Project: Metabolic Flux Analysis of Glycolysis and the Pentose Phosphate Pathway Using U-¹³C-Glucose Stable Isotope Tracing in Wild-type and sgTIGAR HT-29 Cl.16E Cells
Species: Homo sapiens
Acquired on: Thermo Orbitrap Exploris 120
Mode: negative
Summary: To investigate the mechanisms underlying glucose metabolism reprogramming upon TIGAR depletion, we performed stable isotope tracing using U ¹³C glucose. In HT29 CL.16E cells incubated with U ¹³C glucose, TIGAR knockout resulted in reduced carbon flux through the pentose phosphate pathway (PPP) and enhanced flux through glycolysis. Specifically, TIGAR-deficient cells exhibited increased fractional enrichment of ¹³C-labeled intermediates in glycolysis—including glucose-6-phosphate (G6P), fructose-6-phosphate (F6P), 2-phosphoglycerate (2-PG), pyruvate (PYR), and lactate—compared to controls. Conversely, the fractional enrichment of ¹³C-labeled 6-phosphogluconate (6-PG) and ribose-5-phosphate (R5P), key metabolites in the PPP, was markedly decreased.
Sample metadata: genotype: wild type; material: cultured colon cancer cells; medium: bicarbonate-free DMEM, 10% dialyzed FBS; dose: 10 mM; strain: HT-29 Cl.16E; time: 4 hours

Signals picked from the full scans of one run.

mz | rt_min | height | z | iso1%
313.238 | 0.47 | 3.9e5 | 1 | 33
251.165 | 0.47 | 2.7e5 | - | -
255.124 | 0.47 | 1.8e5 | - | -
241.073 | 0.48 | 1.7e6 | 1 | 18
93.009 | 0.48 | 8.8e5 | - | -
309.170 | 0.48 | 3.2e5 | - | -
594.341 | 0.48 | 1.8e5 | - | -
215.002 | 0.48 | 1.8e6 | 1 | 16
273.127 | 0.48 | 1.0e6 | 2 | 26
761.582 | 0.48 | 1.0e6 | 1 | 46
162.982 | 0.48 | 7.6e5 | - | -
759.566 | 0.48 | 7.1e5 | 1 | 48
183.139 | 0.48 | 7.0e5 | - | -
733.550 | 0.48 | 4.0e5 | 1 | 54
654.341 | 0.48 | 2.8e5 | 1 | 26
253.123 | 0.48 | 2.7e5 | - | -
656.357 | 0.48 | 1.8e5 | - | -
135.045 | 0.49 | 6.2e5 | - | -
630.341 | 0.49 | 3.5e5 | 1 | 40
534.320 | 0.49 | 2.5e5 | 1 | 41
375.179 | 0.49 | 2.5e5 | - | -
469.365 | 0.49 | 2.4e5 | 1 | 33
221.155 | 0.49 | 1.0e6 | 1 | 17
582.342 | 0.49 | 8.5e5 | 1 | 39
227.165 | 0.49 | 3.2e5 | - | -
295.134 | 0.49 | 3.2e5 | - | -
606.341 | 0.49 | 3.1e5 | 1 | 36
211.056 | 0.49 | 2.8e5 | - | -
220.147 | 0.49 | 2.5e5 | - | -
283.192 | 0.49 | 2.1e5 | - | -
378.153 | 0.49 | 2.1e5 | - | -
532.360 | 0.49 | 1.7e5 | - | -
169.123 | 0.49 | 4.5e5 | - | -
243.197 | 0.49 | 2.2e5 | - | -
109.030 | 0.49 | 1.8e5 | - | -
239.126 | 0.50 | 1.1e6 | 1 | 14
225.008 | 0.50 | 5.5e5 | - | -
258.008 | 0.50 | 2.5e5 | - | -
628.326 | 0.50 | 2.0e5 | - | -
98.949 | 0.50 | 1.9e5 | - | -
632.357 | 0.50 | 1.8e5 | - | -
414.213 | 0.50 | 4.8e5 | 1 | 25
315.254 | 0.50 | 2.7e5 | - | -
213.150 | 0.51 | 6.0e5 | - | -
281.176 | 0.51 | 2.0e5 | - | -
237.186 | 0.51 | 2.4e5 | - | -
557.300 | 0.51 | 2.2e5 | - | -
554.309 | 0.52 | 4.4e5 | - | -
172.040 | 0.52 | 3.5e5 | - | -
159.056 | 0.52 | 1.9e5 | - | -
155.866 | 0.52 | 1.8e5 | - | -
269.139 | 0.53 | 9.4e5 | 1 | 17
134.895 | 0.53 | 7.5e5 | - | -
72.993 | 0.53 | 2.6e5 | - | -
285.207 | 0.53 | 2.2e5 | - | -
554.289 | 0.53 | 1.7e6 | 1 | 28
289.166 | 0.53 | 6.7e5 | - | -
270.207 | 0.53 | 4.5e5 | - | -
909.550 | 0.53 | 3.8e5 | 1 | 49
203.002 | 0.53 | 3.2e5 | - | -
244.138 | 0.53 | 2.9e5 | - | -
225.150 | 0.53 | 2.9e5 | - | -
153.869 | 0.53 | 2.7e5 | - | -
225.111 | 0.53 | 2.2e5 | - | -
613.251 | 0.53 | 1.9e5 | - | -
482.295 | 0.53 | 1.9e5 | - | -
588.292 | 0.53 | 1.8e5 | - | -
274.003 | 0.53 | 1.8e5 | - | -
555.283 | 0.54 | 3.3e5 | - | -
129.056 | 0.54 | 2.9e5 | - | -
810.530 | 0.54 | 2.8e5 | 1 | 38
226.018 | 0.54 | 2.6e5 | - | -
273.134 | 0.54 | 2.1e5 | - | -
530.289 | 0.54 | 7.8e5 | 1 | 29
201.150 | 0.54 | 3.2e5 | - | -
784.514 | 0.54 | 3.2e5 | 1 | 57
125.097 | 0.54 | 2.5e5 | - | -
610.276 | 0.54 | 2.2e5 | - | -
531.281 | 0.54 | 1.9e5 | - | -
861.550 | 0.54 | 9.4e5 | 1 | 51
885.550 | 0.54 | 8.6e5 | 1 | 53
504.273 | 0.54 | 7.9e5 | 1 | 24
628.362 | 0.54 | 7.8e5 | 1 | 36
883.535 | 0.54 | 7.2e5 | 1 | 56
297.134 | 0.54 | 6.2e5 | - | -
492.346 | 0.54 | 6.2e5 | - | -
538.352 | 0.54 | 5.0e5 | - | -
863.566 | 0.54 | 4.9e5 | - | -
881.519 | 0.54 | 4.8e5 | 1 | 48
857.519 | 0.54 | 4.4e5 | 1 | 53
859.535 | 0.54 | 4.0e5 | 1 | 67
201.113 | 0.54 | 3.7e5 | - | -
136.892 | 0.54 | 2.7e5 | - | -
502.258 | 0.54 | 2.6e5 | - | -
782.498 | 0.54 | 2.2e5 | 1 | 43
664.382 | 0.54 | 2.2e5 | - | -
608.393 | 0.54 | 2.2e5 | - | -
492.273 | 0.54 | 2.1e5 | - | -
911.565 | 0.54 | 2.1e5 | - | -
585.353 | 0.54 | 2.1e5 | - | -
608.261 | 0.54 | 2.0e5 | - | -
807.503 | 0.55 | 1.3e6 | 1 | 67
732.482 | 0.55 | 1.1e6 | 1 | 50
833.519 | 0.55 | 1.1e6 | 1 | 61
602.346 | 0.55 | 9.2e5 | 1 | 32
626.346 | 0.55 | 8.9e5 | 1 | 41
578.346 | 0.55 | 8.0e5 | 1 | 25
568.362 | 0.55 | 6.9e5 | 1 | 34
199.134 | 0.55 | 6.7e5 | - | -
566.383 | 0.55 | 6.0e5 | 1 | 35
163.061 | 0.55 | 5.6e5 | - | -
198.077 | 0.55 | 5.4e5 | - | -
508.341 | 0.55 | 5.2e5 | 1 | 26
604.362 | 0.55 | 4.7e5 | 1 | 32
563.347 | 0.55 | 4.6e5 | 1 | 39
509.288 | 0.55 | 4.6e5 | 1 | 24
557.321 | 0.55 | 4.4e5 | - | -
568.399 | 0.55 | 4.0e5 | 1 | 46
600.331 | 0.55 | 3.8e5 | - | -
335.148 | 0.55 | 3.5e5 | - | -
327.218 | 0.55 | 3.5e5 | - | -
805.487 | 0.55 | 3.0e5 | 1 | 55
565.362 | 0.55 | 3.0e5 | - | -
215.165 | 0.55 | 3.0e5 | - | -
662.365 | 0.55 | 2.9e5 | 1 | 40
241.145 | 0.55 | 2.8e5 | - | -
287.223 | 0.55 | 2.7e5 | - | -
256.192 | 0.55 | 2.5e5 | - | -
810.511 | 0.55 | 2.3e5 | - | -
481.257 | 0.55 | 2.3e5 | - | -
406.208 | 0.55 | 2.1e5 | - | -
396.143 | 0.55 | 1.7e5 | - | -
303.064 | 0.55 | 1.8e6 | 1 | 14
464.315 | 0.55 | 1.7e6 | 1 | 24
514.325 | 0.55 | 1.1e6 | 1 | 33
540.367 | 0.55 | 1.1e6 | 1 | 24
506.325 | 0.55 | 8.6e5 | 1 | 29
185.118 | 0.55 | 8.1e5 | - | -
187.134 | 0.55 | 7.7e5 | - | -
502.294 | 0.55 | 7.6e5 | 1 | 22
345.228 | 0.55 | 7.6e5 | 1 | 19
462.299 | 0.55 | 7.3e5 | - | -
365.118 | 0.55 | 6.8e5 | - | -
537.331 | 0.55 | 6.4e5 | 1 | 29
557.356 | 0.55 | 5.9e5 | 1 | 24
193.090 | 0.55 | 5.4e5 | - | -
450.299 | 0.55 | 5.3e5 | - | -
566.346 | 0.55 | 5.2e5 | 1 | 25
527.287 | 0.55 | 4.8e5 | - | -
401.088 | 0.55 | 4.7e5 | - | -
275.094 | 0.55 | 4.5e5 | - | -
177.092 | 0.55 | 4.5e5 | - | -
277.018 | 0.55 | 4.5e5 | - | -
636.350 | 0.55 | 4.2e5 | 1 | 28
450.207 | 0.55 | 4.1e5 | - | -
540.331 | 0.55 | 4.0e5 | - | -
339.041 | 0.55 | 3.7e5 | - | -
129.092 | 0.55 | 3.5e5 | - | -
249.032 | 0.55 | 3.5e5 | - | -
341.038 | 0.55 | 2.7e5 | - | -
331.249 | 0.55 | 2.7e5 | - | -
583.335 | 0.55 | 2.6e5 | - | -
678.399 | 0.55 | 2.5e5 | - | -
197.118 | 0.55 | 2.4e5 | - | -
725.388 | 0.55 | 2.3e5 | - | -
123.902 | 0.55 | 2.3e5 | - | -
535.315 | 0.55 | 2.1e5 | - | -
780.479 | 0.55 | 2.1e5 | - | -
779.472 | 0.55 | 2.0e5 | - | -
466.330 | 0.55 | 2.0e5 | - | -
341.197 | 0.55 | 1.9e5 | - | -
676.383 | 0.55 | 1.9e5 | - | -
227.129 | 0.55 | 1.9e5 | - | -
450.263 | 0.56 | 1.7e6 | 1 | 22
134.047 | 0.56 | 1.3e6 | 1 | 14
526.315 | 0.56 | 1.2e6 | 1 | 29
387.212 | 0.56 | 9.2e5 | - | -
285.126 | 0.56 | 9.2e5 | - | -
699.417 | 0.56 | 8.7e5 | 1 | 37
452.278 | 0.56 | 7.7e5 | 1 | 33
476.278 | 0.56 | 6.1e5 | 1 | 25
221.082 | 0.56 | 6.1e5 | - | -
713.397 | 0.56 | 5.8e5 | - | -
343.212 | 0.56 | 5.5e5 | 1 | 25
408.224 | 0.56 | 5.4e5 | - | -
296.082 | 0.56 | 4.9e5 | - | -
639.396 | 0.56 | 4.7e5 | - | -
444.187 | 0.56 | 4.6e5 | - | -
225.161 | 0.56 | 4.4e5 | - | -
173.118 | 0.56 | 3.6e5 | - | -
259.191 | 0.56 | 2.9e5 | - | -
301.202 | 0.56 | 2.9e5 | - | -
653.375 | 0.56 | 2.8e5 | - | -
435.252 | 0.56 | 2.6e5 | - | -
487.306 | 0.56 | 2.1e5 | - | -
739.412 | 0.56 | 2.1e5 | - | -
513.202 | 0.56 | 2.1e5 | - | -
93.035 | 0.56 | 2.0e5 | - | -
529.304 | 0.56 | 2.0e5 | - | -
711.381 | 0.56 | 1.8e5 | - | -
